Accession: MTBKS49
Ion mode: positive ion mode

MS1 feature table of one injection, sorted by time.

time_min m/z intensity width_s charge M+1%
15.64 763.490 8.9e1 7 - -
15.64 691.415 7.3e1 4 - -
15.64 964.607 5.4e1 13 - -
15.64 767.448 5.2e1 6 - -
15.64 337.268 5.2e1 12 - -
15.64 648.408 4.2e1 6 - -
15.65 986.567 7.4e1 17 1 57
15.65 772.495 4.9e1 9 - -
15.65 673.431 4.7e1 6 - -
15.66 583.426 1.7e2 9 - -
15.66 717.412 1.4e2 6 1 49
15.66 735.386 1.1e2 6 - -
15.66 727.444 1.1e2 9 - -
15.66 584.422 8.4e1 13 - -
15.66 504.364 7.9e1 5 - -
15.66 657.284 7.4e1 12 - -
15.66 729.366 7.4e1 4 - -
15.66 531.386 6.7e1 4 - -
15.66 673.421 6.7e1 6 - -
15.66 715.478 6.6e1 6 - -
15.66 667.267 5.8e1 6 - -
15.67 731.433 1.4e2 6 - -
15.67 745.475 1.4e2 6 1 61
15.67 640.293 1.1e2 4 - -
15.67 842.554 9.4e1 7 - -
15.67 717.270 7.8e1 7 1 66
15.67 647.405 7.7e1 5 - -
15.67 807.490 7.7e1 3 - -
15.67 732.446 7.6e1 4 - -
15.67 657.276 6.2e1 10 1 44
15.67 759.543 6.1e1 9 - -
15.67 686.268 5.8e1 7 - -
15.67 675.435 5.8e1 16 - -
15.67 720.435 5.2e1 11 - -
15.67 699.380 4.6e1 5 - -
15.67 623.378 4.2e1 6 - -
15.68 826.558 1.2e2 5 - -
15.68 693.409 6.9e1 9 - -
15.68 587.442 5.2e1 4 - -
15.68 818.478 5.1e1 13 - -
